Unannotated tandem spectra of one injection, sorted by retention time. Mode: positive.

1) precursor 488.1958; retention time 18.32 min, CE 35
>10%: [162.162 179.068 308.181 325.233 326.223 413.111 442.029 452.234 470.096 472.759]
<10%: [233.109 256.056 265.115 310.129 359.142 367.175 382.059 382.681 389.881 398.160 404.433 424.055 425.865 444.181 447.079 456.380 471.085 479.567]

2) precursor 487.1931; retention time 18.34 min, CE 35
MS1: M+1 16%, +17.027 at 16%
>10%: [325.100]
<10%: [307.132 440.921 469.115]

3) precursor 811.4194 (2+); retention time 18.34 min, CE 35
>10%: [666.065 679.852 680.534 722.691 728.237 736.372 737.065 788.168 793.141 801.731 1065.568 1164.580 1165.547]
<10%: [308.174 439.144 456.173 666.912 681.475 723.525 737.989 789.030 794.089 994.543 995.597 1066.590 1166.493 1221.602 1222.625]

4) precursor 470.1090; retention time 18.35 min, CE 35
>10%: [177.149 251.076 306.044 340.974 380.145]
<10%: [211.107 283.110 339.217 394.994 412.209 452.055]

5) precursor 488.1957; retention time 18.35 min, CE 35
>10%: [162.130 179.072 232.945 308.148 325.342 326.167 397.795 406.710 413.202 426.363 442.086 452.162 470.157 472.885 478.911]
<10%: [144.073 222.105 256.060 290.114 356.209 381.382 385.264 398.992 407.326 456.251 456.994 460.194 471.436]

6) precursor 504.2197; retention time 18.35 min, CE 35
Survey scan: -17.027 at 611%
>10%: [324.348 325.254 341.969 365.147 399.185 422.831 438.226 443.890 485.973 487.114 495.368]
<10%: [282.160 336.214 345.014 370.205 372.221 373.071 374.784 383.442 406.218 408.304 431.186 440.146 443.014 459.217 460.301 467.211 474.189]

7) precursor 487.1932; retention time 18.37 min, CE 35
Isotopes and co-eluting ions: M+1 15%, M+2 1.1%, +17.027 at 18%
>10%: [325.205]
<10%: [307.093 441.004 469.038]

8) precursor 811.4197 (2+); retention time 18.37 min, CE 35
>10%: [665.826 680.107 736.639 737.520 788.114 1164.537]
<10%: [308.196 538.309 666.545 681.019 722.408 723.083 727.699 789.062 792.747 793.565 801.694 994.498 995.466 1065.501 1066.503 1165.605 1166.567 1221.577 1222.622]

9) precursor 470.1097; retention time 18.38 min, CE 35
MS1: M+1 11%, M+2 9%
>10%: [176.967 251.033 306.235 340.918 380.084]
<10%: [211.088 283.019 339.121 394.975 411.972 452.032]

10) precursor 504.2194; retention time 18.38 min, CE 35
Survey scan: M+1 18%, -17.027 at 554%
>10%: [177.171 261.266 270.205 306.275 324.238 334.161 338.129 339.259 357.064 383.169 410.277 422.880 428.233 456.022 458.123 459.380 468.236 486.083 486.984 488.135 489.138 495.082 495.977]
<10%: [204.235 263.054 342.279 431.214 469.301]

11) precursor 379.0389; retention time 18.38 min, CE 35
>10%: [309.962 310.955]

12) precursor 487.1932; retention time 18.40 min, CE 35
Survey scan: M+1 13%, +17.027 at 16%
>10%: [325.187]
<10%: [263.247 307.148 469.151]

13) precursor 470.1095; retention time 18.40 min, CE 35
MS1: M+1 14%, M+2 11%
>10%: [177.113 251.062 306.142 340.937 380.159]
<10%: [187.994 210.994 283.112 339.212 395.069 412.129 452.227]

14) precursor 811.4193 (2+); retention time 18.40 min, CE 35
>10%: [680.081 722.658 736.616 737.592 788.127 793.457 1164.537]
<10%: [308.246 456.234 538.256 665.921 666.523 681.039 723.510 727.921 788.942 801.342 802.087 994.511 1065.495 1066.598 1165.535 1166.646 1221.558 1222.627]

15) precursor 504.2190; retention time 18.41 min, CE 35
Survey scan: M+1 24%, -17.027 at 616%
>10%: [261.159 325.084 336.256 342.170 359.913 374.750 384.225 398.400 399.016 413.663 442.435 450.266 458.044 459.095 460.200 468.376 483.924 486.048 486.863 487.917 489.481 495.249]
<10%: [286.021 302.708 331.094 350.194 355.297 440.043]

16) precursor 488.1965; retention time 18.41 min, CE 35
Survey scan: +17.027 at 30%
>10%: [161.872 179.020 260.201 263.259 297.103 308.182 325.376 326.214 342.225 366.313 367.185 381.989 389.016 398.020 399.001 407.231 413.169 422.418 440.011 441.920 443.123 444.942 449.178 452.269 457.092 470.269 472.363 473.070]

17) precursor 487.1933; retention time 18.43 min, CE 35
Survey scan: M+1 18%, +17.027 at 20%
>10%: [325.245 366.199 398.168 440.940 469.171]
<10%: [263.271 276.990 307.162 324.187 348.290 380.320 381.183 389.056 399.049 412.256 423.033 438.840 442.455 443.349 455.878 457.005 458.292 468.311 470.276 471.005 471.906 473.195 478.246]

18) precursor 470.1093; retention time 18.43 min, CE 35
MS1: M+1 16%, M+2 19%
>10%: [251.053 306.016 340.928 380.085]
<10%: [177.147 211.063 282.996 395.098 412.056 452.054]

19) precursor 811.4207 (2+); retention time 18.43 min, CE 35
>10%: [666.114 679.860 680.540 722.459 723.198 736.362 737.063 788.106 793.643 1065.444 1164.545 1165.564 1221.647]
<10%: [308.190 456.197 538.437 667.033 671.526 727.612 728.511 737.946 788.977 801.705 994.469 1066.509 1166.519 1222.644 1223.680]

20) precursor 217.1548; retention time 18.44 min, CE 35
>10%: [88.098 200.144]
<10%: [171.151]

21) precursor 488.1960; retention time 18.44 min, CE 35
>10%: [147.150 162.147 179.167 229.108 260.284 308.173 325.184 326.253 341.987 364.220 366.243 367.247 399.033 413.308 424.154 426.483 441.497 442.153 443.105 443.756 444.481 447.043 451.997 456.156 469.404 470.253 471.770 472.963]

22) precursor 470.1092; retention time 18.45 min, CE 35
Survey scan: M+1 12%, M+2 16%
>10%: [251.139 306.147 340.892 380.060]
<10%: [176.993 211.147 283.112 305.057 395.077 412.044 452.073]

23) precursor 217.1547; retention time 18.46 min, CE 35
>10%: [88.126 200.149]
<10%: [171.127]

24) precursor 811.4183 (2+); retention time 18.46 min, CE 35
>10%: [680.126 736.620 737.570 788.080 1164.566]
<10%: [665.916 666.594 680.990 722.366 723.052 727.794 788.999 793.221 794.129 801.737 994.566 1065.509 1066.538 1165.538 1166.702 1221.542 1222.608]

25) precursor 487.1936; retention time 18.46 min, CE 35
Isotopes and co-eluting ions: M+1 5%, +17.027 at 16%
>10%: [325.245 366.163 397.172 398.102 422.810 441.002 469.010]
<10%: [207.234 265.211 321.212 327.175 355.852 359.110 380.324 389.155 399.018 413.072 424.077 451.284 455.870 456.867 458.938 471.107 471.949 473.011 476.992 478.675 479.530]

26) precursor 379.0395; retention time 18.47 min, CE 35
>10%: [309.977 310.942]

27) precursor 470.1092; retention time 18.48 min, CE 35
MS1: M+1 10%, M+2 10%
>10%: [251.076 306.157 340.978 380.059]
<10%: [177.019 211.151 283.031 395.132 412.103 451.923]

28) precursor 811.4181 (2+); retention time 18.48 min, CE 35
>10%: [666.112 679.820 680.571 722.667 736.618 737.522 788.119 1164.514 1165.557]
<10%: [308.251 667.052 723.491 727.743 788.967 792.871 793.662 801.844 994.496 995.566 1065.536 1066.638 1166.618 1221.606 1222.656]

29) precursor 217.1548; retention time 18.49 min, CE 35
>10%: [88.173 200.179]
<10%: [171.197]

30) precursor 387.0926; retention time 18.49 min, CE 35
>10%: [257.076 258.011 338.981 339.957 343.118 350.940 354.028 355.217 355.939 368.226 368.964 370.895 371.904]
<10%: [177.115 206.998 312.016 341.137 352.937 356.921 357.819 373.090 373.911]

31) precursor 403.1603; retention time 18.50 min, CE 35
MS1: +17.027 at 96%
>10%: [254.114 282.919 289.008 357.389 360.178 385.036 387.985]
<10%: [233.153 235.203 240.869 247.257 265.132 313.284 315.002 329.023 331.114 338.859 341.349 342.974 345.166 360.928 366.413 367.117 371.078 376.755 379.158 383.357 387.101]

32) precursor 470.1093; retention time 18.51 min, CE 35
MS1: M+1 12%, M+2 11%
>10%: [251.152 306.068 341.014 380.104]
<10%: [177.107 211.112 283.016 395.042 412.248 452.168]

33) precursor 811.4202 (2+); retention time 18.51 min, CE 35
>10%: [666.101 679.864 680.526 722.386 723.128 736.306 736.909 737.560 788.169 793.228 1065.544 1164.552 1165.593 1221.580]
<10%: [308.188 439.064 456.266 666.905 727.734 788.981 794.086 801.422 802.124 994.457 995.473 1066.537 1166.537 1222.664]

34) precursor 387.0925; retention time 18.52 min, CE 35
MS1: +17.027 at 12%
>10%: [339.024 339.995 343.172 351.010 354.005 355.879 368.945 371.011 371.943]
<10%: [177.119 225.105 257.241 258.101 341.164 349.931 352.928 355.124 356.848 368.176 373.268]

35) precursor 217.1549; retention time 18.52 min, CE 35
>10%: [88.083 200.141]
<10%: [171.118 199.040]

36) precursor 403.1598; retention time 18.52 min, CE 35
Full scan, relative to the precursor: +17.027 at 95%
>10%: [282.307 283.099 289.077 328.951 374.783 385.072 387.255]
<10%: [193.017 235.159 245.265 265.140 275.018 301.212 314.973 317.044 325.364 349.190 353.043 357.054 358.370 359.098 365.173 367.346 368.317 370.169 372.447 387.956 393.891]

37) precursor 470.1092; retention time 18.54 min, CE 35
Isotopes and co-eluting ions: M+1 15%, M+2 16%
>10%: [177.050 251.136 306.173 340.951 380.036]
<10%: [211.092 283.119 339.134 395.010 412.028 452.029]

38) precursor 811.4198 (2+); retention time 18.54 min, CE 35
>10%: [666.131 679.907 680.535 736.607 737.591 788.195 1164.520]
<10%: [308.217 667.071 671.581 681.470 722.429 723.071 727.920 789.226 793.295 793.954 801.706 994.455 1065.526 1066.524 1165.555 1166.583 1221.630 1222.603]

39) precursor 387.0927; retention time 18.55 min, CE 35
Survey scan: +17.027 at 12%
>10%: [338.909 339.949 343.140 350.962 354.055 355.983 368.214 368.855 371.026 371.945]
<10%: [177.160 207.228 225.124 257.079 258.025 341.143 350.271 353.066 355.286 356.866 357.923 373.001 373.799 377.958]

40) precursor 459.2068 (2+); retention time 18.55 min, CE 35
>10%: [185.112 259.144 367.170 368.877 415.842 436.352 450.746 552.063 733.023]
<10%: [146.099 157.157 182.143 186.180 286.203 330.199 353.275 358.746 367.777 407.088 407.706 414.712 427.765 428.472 441.633 553.083 651.200 734.085 736.263]

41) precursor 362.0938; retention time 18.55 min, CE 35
>10%: [149.095 179.125]
<10%: [161.000 343.422 344.261]

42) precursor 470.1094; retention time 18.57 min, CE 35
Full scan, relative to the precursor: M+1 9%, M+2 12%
>10%: [177.098 251.045 306.133 340.934 380.143]
<10%: [211.058 283.036 339.204 394.983 412.128 452.152]

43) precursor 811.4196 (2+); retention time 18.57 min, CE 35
>10%: [680.095 681.054 722.601 736.590 737.528 788.118 1164.562 1165.528]
<10%: [308.181 456.129 538.262 665.721 666.558 723.495 727.962 780.158 789.044 793.062 793.848 801.746 994.462 995.516 1065.506 1066.576 1166.726 1221.606 1222.594]

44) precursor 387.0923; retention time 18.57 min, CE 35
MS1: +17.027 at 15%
>10%: [339.951 343.197 351.056 353.071 353.992 355.086 355.961 368.248 368.922 370.846 371.869]
<10%: [167.036 177.134 207.151 225.185 257.203 258.089 339.012 350.030 356.843 357.912]

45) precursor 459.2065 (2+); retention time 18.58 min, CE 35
>10%: [185.128 259.135 286.128 367.130 368.856 415.668 436.365 450.647 451.287 552.034 733.089]
<10%: [146.119 157.133 182.090 294.177 330.257 359.131 367.913 407.146 416.370 427.664 433.279 441.219 553.160 651.281 715.985 734.153 736.354]

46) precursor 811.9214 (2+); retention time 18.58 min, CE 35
>10%: [666.199 680.518 723.025 736.505 737.197 788.384 1165.558]
<10%: [666.926 679.882 681.523 728.247 789.117 793.593 794.605 801.863 802.492 994.501 995.539 1065.390 1066.517 1067.540 1164.535 1166.614 1221.497 1222.571 1223.635]

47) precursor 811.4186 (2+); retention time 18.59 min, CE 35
>10%: [666.097 680.132 680.993 722.689 736.341 737.102 788.103 1065.507 1164.566 1165.592 1221.602]
<10%: [308.235 439.205 555.381 667.016 723.493 727.635 728.293 789.130 793.206 793.963 794.966 801.665 994.482 995.479 1066.485 1166.623 1222.600]

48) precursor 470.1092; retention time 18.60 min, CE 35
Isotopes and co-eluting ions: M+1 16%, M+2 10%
>10%: [177.039 251.053 306.076 340.971 380.068]
<10%: [211.126 283.107 305.163 339.149 394.866 396.018 412.054 451.677 452.306]

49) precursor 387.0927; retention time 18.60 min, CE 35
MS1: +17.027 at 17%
>10%: [338.988 339.947 343.090 351.011 354.009 355.954 368.772 371.122 371.901]
<10%: [167.068 177.186 225.081 340.929 349.933 352.976 355.119 356.786 373.832]

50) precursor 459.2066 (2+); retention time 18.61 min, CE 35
>10%: [185.068 259.093 367.160 368.814 407.177 415.657 416.330 436.391 450.747 552.056 733.078]
<10%: [146.115 157.104 182.076 286.149 330.224 353.356 358.706 367.840 414.714 427.742 428.360 441.915 553.200 651.229 716.015 734.142 736.190]

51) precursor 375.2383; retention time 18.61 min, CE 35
>10%: [213.083 225.066 285.194 308.075 315.053 328.937 331.191 339.204 347.096 357.083 358.261 359.215]
<10%: [207.954 212.253 248.999 261.125 277.241 295.322 297.239 299.147 317.159 318.783 332.378 343.192 344.868 345.712 360.231 365.899]

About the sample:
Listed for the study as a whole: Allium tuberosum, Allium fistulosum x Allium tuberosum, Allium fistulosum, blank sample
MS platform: LTQ-FT (Thermo Fisher Scientific)
Sample: cultivar: Kinumidori; organism: Allium tuberosum; tissue: leaf
Dataset: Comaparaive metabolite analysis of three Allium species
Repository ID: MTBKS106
